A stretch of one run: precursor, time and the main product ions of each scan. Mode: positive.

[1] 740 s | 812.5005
mz_array: [184.076,226.955,184.043,185.081,336.929,390.876,769.487,280.907,216.920,478.861,526.858,207.991,793.698,576.796]
intensity_array: [1000,182,145,88,75,71,59,57,53,49,49,48,47,45]

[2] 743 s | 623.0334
mz_array: [540.006,623.029,558.014,477.988,475.992,393.969,455.984,413.980,415.973,541.005,457.986,287.942,331.953,291.945,311.946,269.940,290.933,289.947,416.975,168.003,125.995,351.963]
intensity_array: [1000,890,392,354,303,293,230,163,149,119,90,82,80,75,74,72,70,63,62,61,58,56]

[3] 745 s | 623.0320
mz_array: [540.006,623.034,477.986,558.018,475.991,393.968,413.981,455.982,415.972,331.953,541.009,457.986,351.960,289.943,291.934,287.946,247.937,496.013,416.949,311.948,309.957,395.965]
intensity_array: [1000,915,360,339,309,251,179,168,164,145,138,96,96,91,88,77,71,68,56,56,54,50]

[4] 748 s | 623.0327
mz_array: [623.033,540.006,477.987,558.018,475.995,393.966,413.977,415.970,455.982,331.956,541.011,289.948,351.962,478.983,291.941,559.029,457.982,395.964,333.950,373.959,311.945,309.952]
intensity_array: [1000,839,386,382,340,202,191,185,179,134,126,104,83,79,65,63,61,57,56,50,49,48]

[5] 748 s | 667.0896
mz_array: [622.030,623.034,621.949,540.002,621.778,413.977,539.802,370.868,280.896,469.331,622.916,624.011,479.000,472.773,410.825,498.810,242.953,548.660]
intensity_array: [1000,235,138,93,33,28,26,26,25,25,25,25,24,24,23,23,23,23]

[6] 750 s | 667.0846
mz_array: [622.028,540.008,623.041,623.003,621.911,266.913,477.988,441.776,228.892,415.976,482.566,250.934,541.014,362.893,448.789,624.011,347.255,452.184,602.022,556.799,331.944,365.815]
intensity_array: [1000,154,127,113,51,49,44,41,37,34,34,33,33,31,31,30,28,28,26,26,25,25]

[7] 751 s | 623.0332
mz_array: [540.005,623.033,477.989,558.017,393.968,475.991,455.988,415.971,331.952,413.975,541.003,353.951,333.953,478.988,289.945,329.960,291.938,457.985,351.964,395.966,269.934,290.931]
intensity_array: [1000,994,442,373,286,246,237,197,157,129,116,94,86,84,80,77,74,71,63,62,54,53]

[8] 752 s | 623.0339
mz_array: [540.006,623.032,558.014,477.990,455.989,475.993,413.978,393.971,331.955,415.973,541.008,351.959,289.944,395.965,353.954,287.947,457.973,269.938,329.961,349.967,373.968,559.018]
intensity_array: [1000,913,421,413,231,230,223,219,163,141,111,91,68,65,61,60,58,52,52,50,47,47]

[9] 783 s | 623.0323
mz_array: [540.007,623.033,477.989,558.019,393.967,475.995,455.987,413.976,331.951,415.975,541.009,351.961,457.988,289.944,353.959,559.019,395.964,291.938,329.957,269.938,309.956,333.951]
intensity_array: [1000,965,387,353,240,233,206,141,127,125,118,112,86,85,60,47,46,45,45,43,43,42]

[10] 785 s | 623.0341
mz_array: [623.032,540.007,477.990,558.018,393.972,475.996,455.987,541.011,415.973,413.979,331.956,457.980,351.959,289.942,353.952,478.999,395.969,329.959,287.950,269.941,559.019,494.002]
intensity_array: [1000,956,373,339,220,210,187,154,137,134,112,83,79,76,47,45,43,42,41,41,40,40]

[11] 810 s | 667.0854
mz_array: [622.022,623.041,540.001,621.906,477.991,624.022,558.002,413.994,393.981,602.039,314.932,622.980]
intensity_array: [1000,137,129,106,72,57,50,46,44,44,40,40]

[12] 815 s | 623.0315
mz_array: [540.005,623.031,477.989,558.015,475.993,393.967,455.989,413.977,415.973,541.011,331.953,289.943,351.957,457.981,353.959,291.937,559.019,329.957,373.960,125.992,395.966,287.948]
intensity_array: [1000,818,423,328,247,199,193,155,145,119,95,69,68,58,53,52,50,49,48,47,45,44]

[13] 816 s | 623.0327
mz_array: [540.007,623.033,477.988,558.018,393.970,475.993,455.987,413.977,541.012,415.971,331.952,289.945,351.960,457.986,287.949,478.991,373.961,333.950,290.929,349.960,559.019,309.952]
intensity_array: [1000,792,347,300,255,207,162,161,124,123,112,78,73,72,52,52,51,46,44,43,41,38]

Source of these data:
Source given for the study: animalia
Mass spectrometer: maXis
Preparation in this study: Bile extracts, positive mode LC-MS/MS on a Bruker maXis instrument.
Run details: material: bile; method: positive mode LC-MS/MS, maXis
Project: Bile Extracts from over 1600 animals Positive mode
